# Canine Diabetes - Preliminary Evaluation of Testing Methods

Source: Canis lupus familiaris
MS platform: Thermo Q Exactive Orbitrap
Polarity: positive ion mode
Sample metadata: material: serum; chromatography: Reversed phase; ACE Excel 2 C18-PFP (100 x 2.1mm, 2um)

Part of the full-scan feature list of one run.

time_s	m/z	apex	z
816	399.2494	6.9e6	1
816	421.2313	2.8e6	1
817	81.5204	1.5e6	-
825	522.3544	1.6e6	1
828	111.5217	4.1e6	-
851	221.1166	2.5e6	1
851	294.2055	1.9e6	1
852	235.1685	2.2e6	1
857	109.5218	5.2e6	-
857	111.5217	4.8e6	-
864	111.5217	4.6e6	-
871	85.0760	1.9e6	-
874	91.5044	1.9e6	-
876	111.5217	4.6e6	-
878	524.3698	9.1e6	1
879	85.0760	1.7e6	-
881	111.5217	4.4e6	-
883	279.1583	4.0e6	1
883	149.0229	1.7e6	1
883	111.5217	4.4e6	-
885	111.5217	4.4e6	-
886	330.3355	3.3e6	1
886	111.5217	4.5e6	-
888	111.5217	4.5e6	-
890	111.5217	4.6e6	-
897	83.0603	2.5e7	1
898	242.2835	2.5e8	1
900	111.5217	4.8e6	-
900	85.0759	3.1e6	1
904	85.0759	2.6e6	1
907	85.0760	2.8e6	-
911	111.5217	4.3e6	-
914	111.5216	4.3e6	-
915	111.5217	4.2e6	-
917	111.5217	4.6e6	-
919	111.5217	4.5e6	-
924	85.0760	2.7e6	-
926	111.5218	4.6e6	-
928	111.5217	4.5e6	-
932	111.5217	5.0e6	-
933	111.5217	4.7e6	-
944	99.5122	2.3e6	-
945	111.5218	5.0e6	-
953	111.5218	5.1e6	-
960	434.2287	3.5e6	-
962	111.5217	5.1e6	-
962	85.0760	2.8e6	-
973	111.5217	5.4e6	-
973	337.1660	1.7e6	1
978	111.5218	5.1e6	-
978	112.5192	2.4e6	-
978	90.5066	5.5e6	-
978	113.0163	3.8e6	-
982	111.5217	5.0e6	-
984	111.5217	5.0e6	-
985	85.0760	3.6e6	1
989	111.5217	5.0e6	-
991	111.5217	5.1e6	-
997	111.5217	5.5e6	-
997	91.5044	2.2e6	-
997	85.0759	1.7e6	-
997	391.2830	1.5e6	1
998	111.5217	4.9e6	-
999	111.5217	5.1e6	-
1000	111.0202	6.7e7	-
1000	111.5217	5.4e6	-
1002	112.0176	2.7e7	-
1002	111.5217	5.2e6	-
1007	111.5217	5.1e6	-
1008	810.5989	4.1e6	-
1008	806.5676	2.2e6	-
1010	811.6025	2.1e6	-
1010	338.3406	2.5e6	1
1011	186.9805	2.3e6	-
1012	786.5991	6.0e6	-
1013	184.9851	5.9e6	-
1014	226.0114	1.9e6	-
1015	146.9800	2.2e6	-
1015	131.5333	2.4e7	-
1015	132.5309	9.7e6	-
1015	132.0352	2.6e6	-
1017	787.6025	2.9e6	-
1017	144.9818	4.8e6	-
1018	105.0422	2.6e6	-
1018	101.0709	7.9e6	-
1020	756.5523	1.5e6	1
1020	247.1658	1.5e6	-
1021	113.0707	3.6e7	1
1021	95.0603	2.1e6	-
1021	122.0711	1.9e6	-
1021	98.0712	1.7e6	1
1022	140.0815	1.3e7	1
1022	109.0758	1.7e6	-
1022	192.1000	1.7e6	-
1022	124.0867	3.3e7	1
1022	99.0552	2.2e7	1
1022	163.0974	2.4e6	-
1022	96.0681	1.5e6	-
1022	96.0555	1.5e6	1
1023	125.0707	9.5e6	1
1023	153.0893	8.3e6	1
1023	197.1027	2.2e6	-
1023	126.0784	1.7e6	1
1023	138.0659	1.9e6	1
1024	81.0447	2.4e7	1
1025	108.0680	3.0e7	1
1025	176.1052	2.5e7	1
1025	179.0922	1.9e7	-
1025	174.0896	1.2e7	1
1025	107.0603	1.2e7	-
1025	126.0659	7.1e6	1
1025	133.0632	6.9e6	-
1025	147.0788	1.5e6	1
1025	84.0555	7.0e6	1
1025	121.0633	2.3e6	-
1025	112.0629	9.2e6	1
1025	202.1081	5.9e6	1
1025	180.0956	1.6e6	-
1026	167.0923	6.7e6	1
1027	82.0524	3.6e6	-
1027	98.0474	3.2e6	-
1027	149.0819	1.5e7	-
1028	120.0555	5.1e6	-
1029	123.0789	3.6e7	1
1030	94.0524	7.1e6	1
1030	135.0788	2.2e7	1
1030	161.0817	1.7e7	1
